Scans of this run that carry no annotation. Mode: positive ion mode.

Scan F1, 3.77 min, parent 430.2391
Mz: [103.0507, 133.0680, 167.0533, 168.0498, 174.0897, 187.0959, 188.1107, 202.0987, 268.1611, 336.2271, 366.2411, 367.2394, 428.1870, 430.2386]
h: [3, 2, 3, 2, 4, 5, 4, 3, 2, 3, 15, 5, 7, 100]

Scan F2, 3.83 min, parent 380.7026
Mz: [105.0684, 121.0653, 134.0980, 178.0861, 179.0500, 201.1308, 266.1403, 289.1292, 292.1629, 293.1246, 302.1577, 378.2490, 379.1765, 380.7024]
h: [5, 20, 5, 5, 4, 5, 4, 6, 3, 5, 4, 3, 3, 100]

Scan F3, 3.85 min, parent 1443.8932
Mz: [294.1828, 358.2397, 359.2422, 429.2748, 514.3300, 515.3321, 516.3340, 705.4244, 706.4265, 707.4301, 722.4507, 723.4523]
h: [8, 100, 19, 6, 88, 25, 5, 79, 33, 9, 16, 7]

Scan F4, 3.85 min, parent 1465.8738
Mz: [358.2372, 514.3284, 705.4219, 744.4337, 745.4354, 746.4386]
h: [5, 5, 4, 100, 47, 11]

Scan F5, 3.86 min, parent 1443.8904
Mz: [294.1812, 358.2391, 359.2424, 360.2459, 429.2741, 514.3284, 515.3313, 516.3342, 705.4219, 706.4257, 707.4288, 722.4474, 723.4513]
h: [11, 100, 24, 4, 6, 95, 29, 6, 69, 26, 7, 13, 7]

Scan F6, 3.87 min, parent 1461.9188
Mz: [358.2375, 514.3273, 515.3282, 705.4216, 706.4267, 722.4484, 741.4185, 744.4313, 745.4326]
h: [15, 15, 5, 15, 4, 8, 4, 100, 28]

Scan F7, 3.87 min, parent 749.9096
Mz: [134.0975, 330.2457, 358.2376, 387.1936, 388.6874, 389.1897, 539.3266, 556.3299, 745.4332, 746.4356, 747.4384]
h: [5, 4, 6, 4, 14, 5, 4, 11, 23, 100, 55]

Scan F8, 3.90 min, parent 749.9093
Mz: [358.2355, 388.6866, 389.1895, 389.6933, 437.1954, 471.2842, 538.3198, 556.3310, 557.3396, 745.4337, 746.4354, 747.4357, 749.9067]
h: [4, 5, 9, 5, 5, 14, 12, 14, 8, 28, 100, 62, 7]

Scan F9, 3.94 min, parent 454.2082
Mz: [152.0526, 168.0484, 178.0679, 218.0599, 230.1029, 256.1153, 273.1521, 342.1883, 374.2104, 404.1702, 436.1960, 437.1971, 438.1904, 454.2061]
h: [24, 100, 27, 10, 14, 9, 10, 11, 11, 21, 40, 14, 10, 43]

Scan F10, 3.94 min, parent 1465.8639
Mz: [514.3270, 534.2966, 705.4270, 743.3988, 744.4282, 745.4337, 746.4366]
h: [4, 6, 6, 48, 100, 36, 9]

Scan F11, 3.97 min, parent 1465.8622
Mz: [358.2366, 514.3257, 534.2934, 552.3075, 743.3974, 744.4287, 745.4326, 746.4402]
h: [4, 6, 6, 6, 35, 100, 36, 8]

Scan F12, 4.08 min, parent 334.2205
Mz: [115.0522, 117.0708, 119.0869, 131.0856, 145.1015, 156.0933, 157.1022, 182.1090, 197.1329, 211.1473, 213.1625, 255.1733, 302.1953, 334.2202]
h: [8, 10, 11, 9, 8, 9, 10, 8, 11, 9, 10, 10, 12, 100]

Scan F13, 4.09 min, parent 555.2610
Mz: [203.1545, 453.2296, 467.2081, 467.2470, 493.2231, 509.2429, 511.2371, 512.2351, 525.2413, 537.2384, 540.2335, 541.2424, 553.3137, 555.2600]
h: [6, 7, 8, 7, 7, 9, 18, 11, 8, 8, 10, 11, 9, 100]

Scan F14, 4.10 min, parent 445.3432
Mz: [177.0828, 193.1705, 194.1715, 233.2000, 247.2185, 248.2216, 275.1266, 324.2540, 389.2722, 390.2797, 413.3162, 414.3154, 427.3322, 445.3430]
h: [9, 20, 11, 15, 17, 9, 7, 8, 9, 7, 9, 7, 13, 100]

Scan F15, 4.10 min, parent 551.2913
Mz: [105.0710, 267.1417, 269.1878, 450.2360, 453.2347, 467.2449, 493.2436, 510.2171, 511.2320, 512.2444, 527.2667, 537.2535, 540.2331, 551.2939]
h: [14, 15, 28, 16, 15, 16, 16, 20, 40, 27, 21, 26, 100, 41]

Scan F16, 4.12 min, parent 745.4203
Mz: [134.0962, 358.2369, 359.2406, 380.2199, 381.2224, 423.2619, 469.2684, 470.2711, 492.3198, 536.3079, 537.3091, 554.3200, 555.3252, 745.4217]
h: [8, 7, 5, 35, 10, 7, 90, 23, 4, 18, 6, 20, 6, 100]

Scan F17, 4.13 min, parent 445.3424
Mz: [135.0977, 152.1469, 163.1247, 193.1705, 205.1691, 233.2025, 234.2012, 247.2166, 248.2176, 278.2363, 389.2823, 393.3258, 428.3298, 445.3445]
h: [7, 5, 14, 19, 6, 8, 6, 29, 8, 6, 11, 5, 6, 100]

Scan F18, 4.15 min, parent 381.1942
Mz: [118.0582, 133.0909, 134.0941, 149.0828, 150.0881, 164.1072, 165.1110, 288.1561, 302.1633, 311.1461, 314.1561, 370.2060, 379.2453, 381.1903]
h: [7, 5, 6, 11, 10, 100, 24, 8, 6, 7, 8, 7, 6, 22]

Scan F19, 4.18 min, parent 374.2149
Mz: [91.0525, 99.0241, 107.0493, 127.0223, 134.0956, 135.1080, 137.0424, 159.0785, 161.0948, 162.0989, 180.0812, 342.1851, 358.2227, 374.2159]
h: [3, 4, 9, 3, 3, 3, 4, 3, 11, 3, 5, 6, 3, 100]

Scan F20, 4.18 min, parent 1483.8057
Mz: [552.2785, 745.4133, 746.4118, 761.3806, 761.4872, 762.3798, 763.3864, 764.3942, 765.3796, 767.3981, 768.3964]
h: [5, 5, 7, 100, 5, 39, 16, 4, 4, 28, 7]

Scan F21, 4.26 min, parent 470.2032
Mz: [152.0510, 153.0599, 164.0522, 178.0668, 179.0766, 180.0764, 192.0838, 218.0975, 232.1160, 260.1119, 340.1022, 374.2123, 436.1909, 470.2030]
h: [18, 31, 13, 50, 59, 10, 9, 16, 12, 16, 29, 12, 10, 100]

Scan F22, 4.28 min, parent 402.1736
Mz: [100.0205, 152.0523, 184.0434, 248.0806, 354.1505, 384.1631, 386.1824, 388.1908, 400.2104]
h: [37, 91, 44, 38, 47, 42, 63, 56, 100]

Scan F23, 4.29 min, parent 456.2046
Mz: [126.0000, 138.0354, 140.0507, 152.0521, 153.0259, 168.0479, 169.0505, 170.0432, 178.0708, 180.0465, 184.0445, 326.0925, 454.2057, 456.2059]
h: [9, 4, 8, 5, 6, 100, 10, 7, 4, 5, 4, 5, 6, 47]

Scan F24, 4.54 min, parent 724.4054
Mz: [134.0973, 151.1473, 188.0970, 210.1105, 295.1635, 316.1627, 330.2441, 331.2486, 358.2396, 359.2415, 387.2021, 514.3260, 515.3267, 724.4034]
h: [58, 22, 7, 11, 9, 7, 7, 7, 80, 27, 10, 30, 9, 100]

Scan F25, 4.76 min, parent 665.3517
Mz: [347.1656, 395.2282, 397.1996, 398.2172, 410.2029, 482.2291, 485.2387, 496.2810, 550.2863, 568.2950, 579.2767, 580.2788, 637.3566, 665.3519]
h: [3, 2, 3, 2, 6, 6, 2, 6, 2, 5, 16, 4, 2, 100]

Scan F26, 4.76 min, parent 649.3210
Mz: [291.1941, 343.1785, 383.2178, 452.2503, 466.1922, 480.2451, 510.2250, 552.2692, 553.2707, 562.2937, 563.2428, 579.2418, 621.3334, 649.3190]
h: [5, 8, 5, 6, 9, 11, 5, 5, 5, 4, 6, 5, 8, 100]

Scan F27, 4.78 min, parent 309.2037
Mz: [121.0612, 122.0634, 163.1066, 165.0873, 194.1255, 223.1261, 235.1309, 236.1325, 268.2246, 291.1903, 293.2083, 309.2036]
h: [14, 9, 5, 5, 17, 6, 100, 14, 14, 16, 5, 46]

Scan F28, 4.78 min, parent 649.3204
Mz: [331.1844, 383.2164, 452.2497, 466.1905, 480.2394, 481.2471, 485.2501, 524.2720, 553.2682, 563.2488, 621.3242, 622.3265, 647.2494, 649.3224]
h: [3, 3, 5, 3, 4, 3, 3, 4, 3, 6, 7, 3, 4, 100]

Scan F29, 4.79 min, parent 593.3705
Mz: [121.0606, 235.1295, 236.1353, 249.1440, 291.1929, 309.2025, 310.2050, 322.1725, 325.1686, 326.1731, 341.1395, 343.1796, 507.2960, 591.3173]
h: [6, 33, 7, 5, 4, 100, 14, 6, 14, 5, 6, 9, 8, 4]

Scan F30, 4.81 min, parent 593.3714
Mz: [235.1311, 236.1337, 291.1933, 307.1606, 309.2039, 310.2069, 343.1790]
h: [45, 7, 4, 4, 100, 12, 5]

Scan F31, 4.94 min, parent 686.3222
Mz: [111.0805, 120.0820, 134.0981, 142.0861, 152.0697, 170.0812, 174.1281, 284.1511, 340.2294, 353.1718, 384.1600, 412.1533, 627.3391, 686.3213]
h: [14, 14, 14, 27, 8, 46, 8, 54, 12, 23, 17, 17, 22, 100]

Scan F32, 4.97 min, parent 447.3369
Mz: [105.0704, 106.0737, 149.1089, 163.1220, 177.1342, 186.1290, 187.1341, 227.1538, 228.1551, 239.1574, 253.1705, 267.1848, 268.1916, 447.3361]
h: [13, 3, 2, 3, 2, 6, 6, 20, 6, 3, 3, 21, 7, 100]

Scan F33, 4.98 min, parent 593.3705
Mz: [207.0993, 208.1007, 229.0769, 235.1304, 291.1924, 292.1982, 309.2041, 310.2044, 311.2023, 325.1699, 341.1434, 343.1760, 590.3236, 591.3372]
h: [67, 13, 5, 13, 7, 7, 100, 23, 6, 12, 14, 7, 7, 13]

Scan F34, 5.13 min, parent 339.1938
Mz: [323.1971, 337.1085, 339.1941]
h: [4, 5, 100]

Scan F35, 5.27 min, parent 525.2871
Mz: [172.0921, 405.2068, 407.2201, 421.2378, 422.2430, 434.2451, 435.2571, 436.2530, 437.2316, 438.2386, 448.2364, 495.2703, 507.2768, 525.2862]
h: [3, 3, 4, 4, 3, 3, 9, 3, 14, 5, 3, 5, 14, 100]

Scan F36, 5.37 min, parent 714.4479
Mz: [710.5006, 714.4467]
h: [15, 100]

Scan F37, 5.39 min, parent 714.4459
Mz: [713.4452, 714.4483]
h: [100, 51]

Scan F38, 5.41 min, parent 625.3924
Mz: [291.1884, 352.9458, 398.2087, 622.0259, 623.0310, 625.3911]
h: [8, 5, 6, 16, 10, 100]

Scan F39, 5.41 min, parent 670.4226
Mz: [669.4162, 670.4191]
h: [100, 36]

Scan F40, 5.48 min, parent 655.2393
Mz: [203.1542, 495.2211, 510.2138, 523.1972, 524.1964, 524.2328, 526.2111, 539.2298, 540.2333, 553.2059, 568.2297, 569.2366, 595.2338, 655.2419]
h: [7, 7, 8, 12, 8, 8, 7, 11, 13, 11, 17, 16, 13, 100]

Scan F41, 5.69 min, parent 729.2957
Mz: [347.1579, 361.1341, 392.1766, 451.2558, 460.2114, 531.2794, 564.2628, 565.2629, 607.2807, 643.2199, 645.2178, 726.4150, 727.4120, 729.2956]
h: [13, 9, 9, 8, 9, 20, 11, 12, 8, 8, 9, 8, 12, 100]

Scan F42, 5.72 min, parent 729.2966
Mz: [297.0802, 331.1592, 347.1589, 361.1360, 369.1777, 403.1786, 474.1497, 531.2822, 563.2525, 564.2656, 565.2771, 649.3207, 727.4005, 729.2975]
h: [7, 9, 12, 6, 7, 7, 6, 10, 8, 9, 8, 10, 12, 100]

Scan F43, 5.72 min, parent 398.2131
Mz: [269.1895, 280.1303, 294.1073, 296.2963, 297.3023, 317.1547, 321.2401, 352.2212, 353.2306, 398.2114]
h: [15, 5, 6, 24, 7, 12, 9, 13, 6, 100]

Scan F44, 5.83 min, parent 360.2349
Mz: [116.0625, 131.0878, 139.0434, 158.0892, 166.0661, 189.0868, 230.1291, 260.2056, 271.1327, 294.2796, 328.2046, 360.2349]
h: [5, 9, 8, 6, 10, 8, 13, 6, 6, 12, 10, 100]

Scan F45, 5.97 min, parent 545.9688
Mz: [112.0214, 116.0250, 143.0639, 144.0655, 152.0028, 153.9998, 187.9798, 189.9769, 191.9722, 377.9149, 403.9120, 405.9091, 543.9701, 545.9670]
h: [61, 6, 100, 8, 17, 7, 57, 49, 9, 5, 7, 5, 16, 51]

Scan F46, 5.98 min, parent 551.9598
Mz: [112.0215, 143.0631, 144.0656, 145.0593, 152.0027, 153.9994, 189.9760, 190.9771, 191.9730, 193.9696, 379.9092, 407.9103, 549.9614, 551.9589]
h: [38, 100, 26, 16, 12, 30, 38, 14, 39, 13, 14, 19, 69, 26]

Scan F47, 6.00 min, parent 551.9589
Mz: [112.0211, 143.0639, 144.0669, 145.0591, 152.0001, 189.9758, 190.9787, 191.9727, 381.9101, 405.9114, 407.9036, 548.9588, 549.9635, 551.9559]
h: [29, 100, 11, 10, 14, 43, 10, 47, 12, 10, 12, 10, 65, 25]

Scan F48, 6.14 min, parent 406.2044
Mz: [107.0493, 152.0520, 153.0591, 154.0663, 161.0960, 166.0680, 180.0477, 206.0623, 208.0798, 209.0842, 232.0790, 284.1183, 356.1673, 406.2045]
h: [30, 93, 48, 51, 69, 33, 27, 27, 100, 24, 34, 16, 19, 81]

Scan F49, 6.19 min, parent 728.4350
Mz: [316.1624, 317.1653, 364.2314, 387.2059, 388.2049, 451.2552, 466.3172, 536.3157, 728.4343]
h: [9, 6, 5, 13, 5, 7, 6, 5, 100]

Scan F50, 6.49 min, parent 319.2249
Mz: [105.0714, 119.0813, 128.0628, 129.0715, 153.0914, 162.9711, 175.1432, 180.9894, 185.1341, 240.9911, 255.2113, 301.2105, 319.2232]
h: [9, 8, 4, 5, 9, 4, 7, 14, 6, 7, 9, 12, 100]

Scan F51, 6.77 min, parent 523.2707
Mz: [421.2453, 434.2448, 445.2378, 449.2313, 450.2439, 451.2339, 461.2691, 462.2776, 490.2380, 493.2585, 495.2815, 505.2524, 506.2592, 523.2705]
h: [5, 5, 8, 5, 5, 6, 7, 5, 10, 14, 8, 10, 5, 100]

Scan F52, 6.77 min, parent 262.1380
Mz: [202.1004, 203.1071, 208.0981, 209.1057, 210.1136, 216.1147, 217.1220, 223.1235, 231.1371, 232.1289, 238.1268, 239.1363, 253.1339, 262.1409]
h: [19, 36, 21, 20, 13, 15, 38, 25, 28, 44, 80, 17, 100, 25]

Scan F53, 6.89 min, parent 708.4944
Mz: [134.0955, 168.0562, 344.2603, 505.3064, 708.4955]
h: [16, 12, 12, 12, 100]

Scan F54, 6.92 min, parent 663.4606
Mz: [210.1162, 277.1656, 660.3647, 663.4650]
h: [6, 9, 6, 100]

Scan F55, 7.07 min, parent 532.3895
Mz: [254.1008, 532.3885]
h: [21, 100]

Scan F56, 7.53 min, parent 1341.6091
Mz: [627.3335, 628.3372, 661.3124, 1319.6212, 1320.6329, 1321.6188, 1341.6128]
h: [6, 5, 5, 5, 5, 6, 100]

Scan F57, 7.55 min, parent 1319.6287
Mz: [275.1749, 331.1484, 353.1691, 462.2586, 463.2596, 627.3368, 628.3431, 659.3091, 660.3169, 661.3232, 693.2976, 858.3864, 1017.4738, 1319.6252]
h: [29, 20, 41, 83, 28, 72, 26, 60, 21, 25, 26, 21, 37, 100]

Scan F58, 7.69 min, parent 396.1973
Mz: [167.0774, 196.1259, 396.1966]
h: [3, 3, 100]

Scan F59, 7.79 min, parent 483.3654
Mz: [237.2235, 247.2399, 254.1018, 256.2373, 413.1693, 464.3048, 480.3088, 483.3644]
h: [7, 5, 5, 7, 7, 6, 9, 100]

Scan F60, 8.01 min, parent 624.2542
Mz: [447.2589, 477.2296, 491.2073, 492.2057, 492.2492, 501.2271, 502.2290, 524.2347, 536.2399, 537.2466, 563.2295, 622.0274, 622.2363, 624.2512]
h: [12, 26, 87, 25, 21, 14, 14, 14, 68, 29, 12, 35, 19, 100]

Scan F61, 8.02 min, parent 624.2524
Mz: [474.2277, 477.2273, 478.2277, 491.2083, 492.2185, 493.2174, 502.2373, 536.2404, 537.2474, 563.2304, 564.2314, 621.2366, 622.0266, 624.2516]
h: [13, 30, 18, 70, 22, 13, 13, 100, 28, 26, 17, 15, 29, 81]

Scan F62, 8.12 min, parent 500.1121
Mz: [105.0677, 166.0707, 186.1144, 194.0631, 195.0660, 203.1484, 254.1042, 372.1922, 373.2055, 440.0812, 468.0901, 472.1192, 473.1197, 500.1107]
h: [7, 15, 10, 100, 16, 9, 8, 9, 7, 6, 12, 9, 6, 91]

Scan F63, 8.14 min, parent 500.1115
Mz: [99.0254, 166.0676, 186.1217, 194.0642, 195.0655, 196.0558, 340.1745, 342.0714, 358.1853, 373.2047, 468.0848, 469.0891, 472.1198, 500.1106]
h: [11, 8, 7, 88, 7, 10, 6, 7, 6, 8, 15, 8, 11, 100]

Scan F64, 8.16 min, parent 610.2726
Mz: [475.2163, 476.2216, 477.2288, 485.2346, 486.2176, 515.2426, 522.2189, 531.2310, 549.2448, 550.2554, 551.2584, 559.2263, 608.2534, 610.2749]
h: [18, 26, 17, 19, 17, 17, 19, 20, 23, 17, 20, 29, 42, 100]

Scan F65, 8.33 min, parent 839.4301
Mz: [318.1119, 336.2339, 344.2599, 345.2713, 358.2348, 366.2428, 369.2071, 398.2296, 415.2247, 432.1647, 432.2175, 433.2215, 837.4829, 839.4326]
h: [17, 10, 23, 9, 13, 13, 10, 29, 9, 10, 42, 17, 20, 100]

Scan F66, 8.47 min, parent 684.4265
Mz: [122.0568, 166.0706, 269.1879, 270.1869, 336.2329, 352.2311, 368.2562, 369.2634, 432.2195, 433.2236, 434.2112, 435.2282, 684.4294]
h: [22, 6, 30, 6, 9, 9, 9, 8, 46, 16, 7, 5, 100]

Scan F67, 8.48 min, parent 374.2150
Mz: [91.0527, 117.0679, 157.0983, 199.1492, 220.0779, 282.2219, 314.1893, 315.1974, 342.1889, 346.2192, 347.2224, 374.2150]
h: [5, 9, 8, 5, 5, 6, 6, 8, 18, 14, 10, 100]

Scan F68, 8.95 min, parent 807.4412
Mz: [230.1890, 262.2118, 269.1896, 344.2586, 345.2619, 366.2406, 367.2416, 400.2293, 401.2308, 402.2314, 432.1632, 464.1925, 549.4900, 807.4416]
h: [7, 7, 11, 74, 19, 48, 15, 100, 19, 11, 11, 11, 9, 94]

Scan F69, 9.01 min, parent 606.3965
Mz: [164.0514, 322.2150, 435.2113, 463.2109, 477.2271, 478.2321, 533.2498, 550.2557, 551.2715, 591.2610, 603.4816, 606.4041]
h: [17, 14, 20, 34, 31, 12, 12, 100, 25, 17, 10, 11]

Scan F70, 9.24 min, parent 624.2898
Mz: [376.2308, 459.2238, 477.2272, 504.2551, 545.2566, 546.2578, 547.2676, 573.2455, 574.2538, 575.2542, 605.2794, 606.2818, 622.0298, 624.2881]
h: [44, 26, 25, 28, 75, 52, 26, 43, 30, 29, 65, 22, 100, 87]

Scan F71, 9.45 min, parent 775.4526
Mz: [174.0867, 300.1377, 366.2402, 368.2005, 384.1942, 400.2186, 432.2023, 433.1986, 525.2587, 602.5327, 775.4525]
h: [8, 6, 5, 10, 4, 7, 15, 10, 6, 6, 100]

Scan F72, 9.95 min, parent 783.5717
Mz: [301.1422, 393.2980, 394.3029, 413.2676, 414.2670]
h: [10, 100, 26, 47, 14]

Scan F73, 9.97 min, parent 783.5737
Mz: [281.1721, 301.1404, 393.2973, 394.3009, 395.3074, 413.2661, 414.2711]
h: [4, 7, 100, 28, 5, 51, 12]

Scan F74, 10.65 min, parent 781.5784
Mz: [313.2725, 314.2748, 497.3084, 498.3103, 525.3404, 526.3491, 581.5259, 781.5806]
h: [11, 13, 15, 12, 7, 7, 8, 100]

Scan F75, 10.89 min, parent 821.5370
Mz: [495.2970, 695.3947, 819.5193, 821.5361]
h: [4, 5, 4, 100]

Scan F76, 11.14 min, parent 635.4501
Mz: [250.2537, 262.2541, 358.2200, 393.2044, 509.3074, 510.3113, 601.5693, 618.5831, 619.5846, 632.3574, 632.4639, 633.4042, 633.4677, 635.4501]
h: [3, 5, 1, 2, 10, 3, 2, 3, 3, 2, 2, 2, 3, 100]

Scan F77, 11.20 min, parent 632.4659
Mz: [341.2678, 342.2711, 358.2171, 359.2254, 374.2094, 376.2310, 509.3051, 510.3062, 618.5820, 632.4673]
h: [61, 29, 53, 22, 28, 55, 100, 38, 22, 54]

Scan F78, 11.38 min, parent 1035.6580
Mz: [341.2755, 1035.6572]
h: [6, 100]

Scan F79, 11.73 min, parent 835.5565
Mz: [510.3152, 835.5581]
h: [5, 100]

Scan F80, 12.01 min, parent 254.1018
Mz: [172.0986, 173.1032, 174.1008, 194.0772, 254.1014]
h: [100, 14, 5, 6, 26]

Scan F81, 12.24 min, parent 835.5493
Mz: [144.1120, 583.2433, 835.5507]
h: [6, 5, 100]

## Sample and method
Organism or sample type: Cyanobacteria
Instrument: maXis
Dataset: Cyanobacteria Plate 32 33 34
Tags: cyanobacterial extracts
Accession: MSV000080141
